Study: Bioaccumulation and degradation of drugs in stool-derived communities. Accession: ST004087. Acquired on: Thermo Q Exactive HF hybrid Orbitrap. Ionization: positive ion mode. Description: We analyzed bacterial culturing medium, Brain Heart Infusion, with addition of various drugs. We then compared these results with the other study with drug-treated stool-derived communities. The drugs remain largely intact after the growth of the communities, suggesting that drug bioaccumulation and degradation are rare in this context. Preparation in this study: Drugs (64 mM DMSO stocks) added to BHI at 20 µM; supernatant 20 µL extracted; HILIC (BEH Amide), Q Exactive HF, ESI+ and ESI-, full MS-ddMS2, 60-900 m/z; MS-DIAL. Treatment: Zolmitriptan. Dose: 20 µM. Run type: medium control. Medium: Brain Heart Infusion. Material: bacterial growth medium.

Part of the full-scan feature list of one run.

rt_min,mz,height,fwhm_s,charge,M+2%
1.01,291.1340,3.5e5,6,-,-
1.02,357.0380,1.8e6,5,1,-
1.02,386.0646,9.9e5,5,-,-
1.02,265.1911,9.7e5,6,-,-
1.02,223.1077,5.6e5,8,-,-
1.02,224.1182,9.6e5,7,-,-
1.02,250.9672,4.9e5,6,-,-
1.02,268.1180,4.6e5,7,-,-
1.02,164.0741,4.5e5,6,-,-
1.02,144.1383,3.9e5,10,-,-
1.03,277.1183,2.0e6,4,1,-
1.03,212.1281,9.4e5,7,-,-
1.03,127.0868,4.0e5,8,-,-
1.03,362.1924,3.4e5,12,-,-
1.04,140.0707,2.2e6,16,1,-
1.04,352.1845,1.8e6,11,-,-
1.04,298.1162,1.5e6,6,1,-
1.04,259.1077,1.2e6,8,1,-
1.04,243.1129,4.5e5,9,-,-
1.04,277.0855,4.4e5,6,-,-
1.04,368.1586,3.6e5,10,-,-
1.04,81.0175,4.0e6,3,-,-
1.04,449.2372,1.8e6,8,1,-
1.04,184.0970,1.2e6,5,-,-
1.04,289.1758,7.8e5,11,-,-
1.04,188.0918,7.3e5,4,-,-
1.04,217.1183,6.9e5,9,-,-
1.04,299.1603,4.4e5,5,-,-
1.04,142.0864,3.4e5,14,-,-
1.05,197.0923,3.1e6,8,1,-
1.05,139.0503,1.4e6,4,-,-
1.05,228.0868,7.6e5,5,-,-
1.05,465.1070,6.4e5,3,-,-
1.05,154.0500,4.7e5,5,-,-
1.05,183.0766,3.5e5,7,-,-
1.06,146.1176,2.2e6,5,-,-
1.06,345.1658,8.7e5,9,-,-
1.06,522.1651,5.0e5,3,-,-
1.06,222.0795,4.4e5,8,-,-
1.06,245.1497,2.4e6,8,-,-
1.06,440.2144,1.6e6,5,1,-
1.06,199.1886,1.1e6,91,-,-
1.06,128.1071,1.0e6,11,-,-
1.06,236.1006,1.0e6,6,-,-
1.06,268.0728,5.6e5,6,-,-
1.06,240.1344,5.0e5,8,-,-
1.06,281.0221,4.1e5,4,-,-
1.06,205.0973,3.8e5,6,-,-
1.06,198.0752,3.8e5,9,-,-
1.07,322.0486,3.8e6,5,1,6
1.07,507.1178,1.6e6,4,1,-
1.07,473.2607,4.9e5,15,-,-
1.08,453.1983,3.2e6,3,1,-
1.08,363.0752,8.9e5,4,-,-
1.08,283.1290,6.0e5,5,-,-
1.08,648.3277,3.9e5,14,-,-
1.08,163.1231,3.0e6,8,1,-
1.08,100.0760,1.8e6,17,-,-
1.08,249.0847,1.8e6,3,-,-
1.08,196.0970,3.6e5,16,-,-
1.08,89.1158,3.4e5,18,-,-
1.09,86.0968,3.4e6,6,-,-
1.09,229.1333,2.9e6,15,-,-
1.09,186.1238,2.1e6,7,1,-
1.09,541.1055,8.0e5,3,-,-
1.09,229.0642,7.1e5,7,-,-
1.09,158.1289,6.4e5,6,-,-
1.09,185.0711,3.9e5,8,-,-
1.10,261.0905,2.8e6,4,1,-
1.10,138.0914,9.8e5,12,-,-
1.10,356.0364,7.7e5,4,-,-
1.10,258.1337,7.4e5,16,-,-
1.10,79.0351,4.4e5,5,-,-
1.11,438.1986,2.0e6,4,1,-
1.11,232.0830,6.8e5,9,-,-
1.11,460.1806,6.0e5,4,-,-
1.11,455.2151,3.7e5,3,-,-
1.11,229.1184,4.7e6,6,1,-
1.11,198.1238,3.5e6,8,1,-
1.11,526.1057,7.6e5,4,-,-
1.11,492.1180,6.8e5,5,-,-
1.11,105.0662,6.7e5,7,-,-
1.11,248.1132,6.4e5,13,-,-
1.11,509.1336,5.5e5,4,-,-
1.12,214.1077,7.1e5,9,-,-
1.12,84.0448,6.2e5,10,-,-
1.12,212.0933,5.7e5,7,-,-
1.13,234.0850,3.6e6,6,1,-
1.13,176.0918,1.2e6,5,-,-
1.13,179.1372,9.9e5,7,-,-
1.13,253.1182,9.8e5,13,-,-
1.13,250.0590,4.2e5,7,-,-
1.13,281.1069,3.8e5,7,-,-
1.14,158.0813,4.2e6,4,1,-
1.14,153.0659,2.1e6,4,-,-
1.14,193.0585,1.2e6,4,-,-
1.14,324.0642,1.1e6,6,-,-
1.14,116.1072,6.7e5,6,-,-
1.14,198.0874,5.3e5,7,-,-
1.14,79.0088,4.9e5,13,-,-
1.14,404.1540,4.9e5,4,-,-
1.14,72.0449,4.4e5,8,-,-
1.15,152.0707,1.4e6,8,-,-
1.15,365.0908,4.0e5,5,-,-
1.15,166.0976,3.1e6,37,1,-
1.15,251.1756,5.7e5,14,-,-
1.16,74.0969,2.6e6,2,-,-
1.16,181.0795,7.1e5,9,-,-
1.16,136.0428,5.3e5,6,-,-
1.16,494.1339,4.7e5,10,-,-
1.16,279.0834,3.8e5,8,-,-
1.16,289.1548,3.4e5,15,-,-
1.16,173.1074,3.4e5,11,-,-
1.17,267.0775,3.5e6,7,1,5
1.17,248.1008,2.0e6,7,-,-
1.17,129.0660,1.1e6,6,-,-
1.17,213.0871,8.2e5,5,-,-
1.17,477.1184,7.8e5,4,-,-
1.17,487.2302,5.3e5,5,-,-
1.17,190.0975,4.6e5,9,-,-
1.17,269.0931,3.4e5,9,-,-
1.17,264.0745,3.3e5,6,-,-
1.17,423.1988,1.1e6,4,-,-
1.17,307.0488,9.1e5,6,-,-
1.17,182.1005,8.2e5,7,-,-
1.17,213.1002,6.3e5,7,-,-
1.17,445.1806,5.6e5,2,-,-
1.17,553.2978,3.7e5,5,-,-
1.17,371.2290,3.4e5,34,-,-
1.18,100.0396,1.5e6,6,-,-
1.18,283.0514,8.7e5,7,-,-
1.18,250.1163,8.2e5,9,-,-
1.18,509.2122,5.1e5,5,-,-
1.18,117.0661,4.6e5,5,-,-
1.18,245.1106,4.2e5,7,-,-
1.18,303.1484,4.0e5,7,-,-
1.19,100.0760,2.4e6,30,-,-
1.19,312.0278,1.1e6,6,1,-
1.19,233.1132,9.9e5,14,-,-
1.20,60.0450,3.3e6,37,-,-
1.20,86.0968,3.0e6,2,-,-
1.20,293.1132,2.5e6,7,1,-
1.20,150.1107,8.3e5,7,-,-
1.21,298.1163,4.0e6,10,-,-
1.21,247.1112,2.9e6,11,-,-
1.21,215.1179,2.0e6,7,-,-
1.21,263.1238,1.8e6,8,-,-
1.21,290.1532,1.5e6,6,-,-
1.21,156.1132,1.1e6,8,-,-
1.21,206.0561,7.3e5,5,-,-
1.21,61.2732,7.2e5,8,-,-
1.21,61.2742,4.4e5,8,-,-
1.21,182.0925,4.3e5,7,-,-
1.21,453.2711,4.3e5,19,-,-
1.21,207.1493,4.0e5,7,-,-
1.21,450.1905,3.7e5,4,1,-
1.21,95.0607,3.5e5,11,-,-
1.21,260.1057,1.5e6,9,-,-
1.21,145.0608,4.0e5,5,-,-
1.21,328.9154,3.8e5,11,-,-
1.21,227.0850,3.6e5,8,-,-
1.21,209.1285,3.6e5,10,-,-
1.21,323.1118,3.4e5,11,-,-
1.22,111.0919,4.6e6,4,-,-
1.22,74.0969,2.6e6,4,1,-
1.22,139.1230,1.2e6,6,-,-
1.22,214.1338,9.1e5,9,-,-
1.22,295.1111,7.2e5,8,1,-
1.22,177.1387,6.0e5,8,-,-
1.22,231.0799,5.4e5,9,-,-
1.22,281.1860,4.6e5,9,-,-
1.23,207.1242,6.8e5,44,-,-
1.23,376.0592,5.4e5,6,-,-
1.23,321.1924,4.9e5,5,-,-
1.23,278.1864,4.4e5,7,-,-
1.23,102.1280,4.1e6,2,-,-
1.23,222.0874,6.8e5,8,-,-
1.23,279.1593,3.3e5,11,-,-
1.24,314.0902,7.6e5,9,-,-
1.24,299.1198,6.5e5,10,-,-
1.24,235.1079,3.4e5,9,-,-
1.25,86.0969,2.9e6,3,-,-
1.25,211.1078,2.1e6,10,1,-
1.25,239.1391,9.1e5,9,-,-
1.25,69.0328,4.7e5,8,-,-
1.25,166.0864,3.8e6,11,1,-
1.25,231.1340,1.7e6,7,1,-
1.25,69.0340,3.7e5,9,-,-
1.25,210.1238,3.6e5,12,-,-
1.25,447.1991,3.4e5,12,-,-
1.26,301.1297,4.4e6,9,1,-
1.26,120.0810,2.6e6,9,-,-
1.26,127.0391,1.6e6,8,1,-
1.26,333.2023,4.5e5,10,-,-
1.26,242.0223,4.4e5,4,-,-
1.26,573.2434,4.3e5,6,-,-
1.27,169.0584,2.2e6,5,-,-
1.27,311.0737,7.7e5,9,-,-
1.27,229.1382,6.9e5,5,-,-
1.27,422.2039,3.8e5,2,-,-
1.27,446.1959,1.2e6,15,-,-
1.27,146.0812,4.2e5,10,-,-
1.28,230.1024,1.7e6,46,-,-
1.29,227.0114,4.5e5,6,-,-
1.30,160.0970,4.8e5,6,-,-
1.30,344.0541,3.3e5,5,-,-
1.30,342.2026,4.5e6,15,1,2
1.30,223.1442,1.5e6,11,1,-
1.30,224.0918,6.2e5,9,-,-
1.30,140.0529,4.2e5,5,-,-
1.30,156.0656,3.5e5,9,-,-
1.30,159.0765,3.4e5,13,-,-
1.31,74.0969,2.6e6,6,-,-
1.31,316.1868,1.3e6,19,-,-
1.31,195.1130,1.2e6,6,1,-
1.31,338.1690,4.5e5,13,-,-
1.31,286.1762,4.1e5,15,-,-
1.31,263.1060,4.0e5,11,-,-
1.31,228.0847,3.9e5,12,-,-
1.32,241.1548,2.3e6,8,1,-
1.32,181.1336,1.5e6,16,-,-
1.32,275.1602,5.2e5,23,-,-
1.32,202.1067,3.6e5,11,-,-
1.32,86.0969,3.5e6,7,-,-
1.32,60.0450,3.0e6,9,-,-
1.32,102.0553,4.6e5,16,-,-
1.33,144.0656,5.8e5,7,-,-
1.33,168.0479,4.1e5,6,-,-
1.33,216.9059,3.9e5,7,-,-
1.34,159.0917,4.7e5,8,-,-
1.34,170.1540,3.6e5,12,-,-
1.34,184.1161,7.1e5,15,-,-
1.34,364.1850,4.7e5,12,-,-
1.36,161.0922,2.9e6,6,1,-
1.36,201.1235,1.7e6,10,1,-
1.36,190.1075,1.6e6,16,-,-
1.36,125.1075,7.3e5,8,-,-
1.36,257.1134,6.0e5,8,-,-
1.36,197.0922,1.2e6,8,-,-
1.36,136.0619,9.5e5,8,-,-
1.36,251.1028,8.5e5,7,-,-
1.36,184.0970,6.0e5,10,-,-
1.36,180.0881,5.5e5,7,-,-
1.36,143.0816,4.6e5,9,-,-
1.36,223.1078,3.7e5,12,-,-
1.37,201.1024,1.9e6,7,-,-
1.37,249.0846,1.1e6,4,-,-
1.37,397.2449,8.6e5,9,-,-
1.37,169.1336,7.7e5,9,-,-
1.37,115.0869,7.5e5,5,-,-
1.37,255.1340,4.5e5,8,-,-
1.38,252.1093,4.2e6,7,1,-
1.38,507.1176,8.1e5,4,1,-
1.39,136.0951,6.9e5,7,-,-
1.39,120.0657,4.9e5,26,-,-
1.39,322.0487,1.4e6,6,1,-
1.39,172.0969,6.7e5,17,-,-
1.39,253.1912,4.1e5,15,-,-
1.40,338.3419,5.3e5,25,-,-
1.40,565.5668,4.1e5,45,-,-
1.41,194.1541,1.6e6,89,-,-
1.41,193.1337,1.0e6,10,-,-
1.41,171.1492,9.5e5,63,-,-
1.41,212.1136,4.5e5,7,-,-
1.41,74.0969,2.8e6,6,-,-
1.41,316.1294,1.8e6,6,1,-
1.41,492.1179,9.0e5,5,1,-
1.41,445.1807,4.3e5,5,-,-
1.41,315.1551,3.7e5,4,-,-
1.42,127.0615,6.7e5,3,-,-
1.42,250.0590,6.5e5,7,-,-
1.42,84.0448,4.5e5,9,-,-
1.43,413.2397,2.3e6,10,1,-
1.43,435.2216,1.6e6,9,1,-
1.43,246.1126,1.4e6,9,1,-
1.43,142.0976,7.8e5,7,-,-
1.43,263.1504,5.8e5,16,-,-
1.43,299.0327,5.1e5,6,-,-
1.43,390.2023,5.1e5,9,-,-
1.43,311.0739,3.9e5,8,-,-
1.45,125.0711,4.4e6,37,-,-
1.45,248.1025,1.1e6,12,-,-
1.45,213.1002,7.3e5,7,-,-
1.45,430.2669,7.1e5,10,-,-
1.46,110.0352,9.9e5,7,-,-
1.46,127.0616,7.7e5,5,-,-
1.46,186.0761,7.0e5,10,-,-
1.46,218.1024,4.6e6,5,1,-
1.46,128.0820,2.9e6,7,1,-
1.46,215.1026,1.8e6,15,1,-
1.46,214.1076,7.0e5,9,-,-
1.46,222.0874,5.2e5,9,-,-
1.46,128.0455,4.2e5,3,-,-
1.47,60.0450,3.0e6,2,-,-
1.47,200.0919,1.4e6,14,-,-
1.47,240.0842,6.3e5,5,-,-
1.48,74.0969,2.9e6,7,-,-
1.48,206.0459,1.7e6,8,-,-
1.48,312.0279,1.1e6,7,-,-
1.48,395.1596,6.2e5,5,-,-
1.48,307.1501,7.0e5,10,-,-
1.48,244.1182,3.9e5,10,-,-
1.48,177.1023,3.7e5,5,-,-
1.49,572.3082,7.0e5,10,1,-
1.49,537.5356,4.6e5,36,-,-
1.49,417.1415,4.6e5,4,-,-
1.50,178.0976,1.6e6,8,-,-
1.50,225.1599,1.3e6,8,1,-
1.50,454.2300,3.9e5,4,-,-
1.50,150.1027,3.3e5,6,-,-
1.50,86.0969,2.8e6,7,-,-
1.50,312.1344,2.2e6,10,-,-
1.50,127.0392,1.2e6,8,-,-
1.50,142.1227,1.0e6,12,-,-
1.50,218.0847,8.4e5,9,-,-
1.50,222.0199,8.4e5,8,-,-
1.50,239.1755,6.9e5,13,-,-
1.50,218.1540,5.0e5,54,-,-
1.50,202.1802,4.2e5,16,-,-
1.50,329.0053,4.2e5,30,-,-
1.51,267.0775,1.0e6,10,1,-
1.52,183.0765,4.8e5,8,-,-
1.53,130.0864,2.8e6,8,1,-
1.53,181.0609,1.1e6,7,-,-
1.53,198.0875,7.6e5,6,-,-
1.53,150.0914,6.7e5,16,-,-
1.54,104.1073,4.4e6,7,1,-
1.54,191.0486,3.0e6,6,1,6
1.54,154.0500,5.1e5,5,-,-
1.54,268.1487,4.1e5,7,-,-
1.54,374.1054,3.4e5,4,-,-
1.55,118.1229,1.5e6,7,-,-
1.55,230.0483,1.3e6,6,1,-
1.55,181.0972,1.3e6,8,1,-
1.55,287.1637,6.5e5,5,-,-
1.55,558.2925,3.6e5,8,-,-
1.55,154.0864,2.9e6,9,1,-
1.55,145.0761,1.5e6,5,-,-
1.55,312.1919,9.5e5,15,-,-
1.55,426.1906,9.1e5,5,1,-
1.55,134.0966,5.2e5,8,-,-
1.55,302.1864,4.8e5,8,-,-
1.55,428.1523,4.5e5,5,-,-
1.55,433.1755,4.2e5,5,-,-
1.55,61.2732,3.9e5,7,-,-
1.56,332.2003,1.0e6,4,1,-
1.56,290.1533,4.6e5,7,-,-
1.56,273.1237,4.1e5,7,-,-
1.56,174.0762,3.5e5,9,-,-
1.57,267.1453,2.8e6,8,-,-
1.57,366.1848,6.3e5,4,-,-
1.57,305.1530,4.2e5,3,-,-
1.57,71.0861,4.2e5,8,-,-
1.57,154.0976,1.6e6,6,1,-
1.57,98.0968,1.3e6,6,-,-
1.57,130.1228,9.2e5,6,-,-
1.57,139.0867,5.4e5,16,-,-
1.57,256.1181,3.5e5,12,-,-
1.58,121.0763,1.8e6,5,1,-
1.58,101.1077,9.4e5,7,-,-
1.58,224.9958,5.3e5,6,-,-
1.58,235.1078,3.4e5,7,-,-
1.59,237.1599,1.4e6,8,1,-
1.59,225.1234,9.5e5,11,-,-
1.59,265.1175,5.3e5,9,-,-
1.59,215.9956,4.6e5,4,-,-
1.59,310.1762,3.7e5,6,-,-
1.59,319.1185,3.3e6,3,1,-
1.59,136.0545,1.4e6,5,-,-
1.59,380.1501,1.3e6,3,1,-
1.59,144.1020,9.5e5,9,-,-
1.59,138.0915,9.0e5,7,-,-
1.59,623.3405,8.3e5,6,-,-
1.59,417.0957,7.5e5,5,1,-
1.59,228.1343,7.2e5,7,-,-
1.59,361.1736,5.6e5,3,-,-
1.59,316.1497,5.3e5,7,-,-
1.59,323.1241,3.4e5,5,-,-
1.60,94.0655,4.1e6,5,1,-
1.60,248.1128,5.1e5,10,-,-
1.60,230.1401,5.0e5,31,-,-
1.60,201.0871,4.7e5,5,-,-
1.60,236.1646,3.7e5,6,-,-
1.60,423.1325,3.3e5,4,-,-
1.61,211.1078,2.0e6,3,1,-
1.61,570.3137,1.4e6,5,1,-
1.61,195.1493,1.4e6,7,1,-
1.61,197.1285,1.2e6,7,-,-
1.61,136.0923,9.4e5,6,-,-
1.61,257.1285,8.2e5,7,-,-
1.61,439.2554,7.6e5,7,-,-
1.61,259.1442,7.5e5,13,1,-
1.61,185.0922,5.9e5,8,-,-
1.61,204.0868,5.4e5,7,-,-
1.61,345.2136,4.8e5,6,-,-
1.61,350.1689,4.2e5,5,-,-
1.61,148.0969,3.8e6,9,1,-
1.61,463.2414,1.9e6,3,1,-
1.61,212.1282,1.3e6,10,-,-
1.61,209.1286,1.0e6,8,-,-
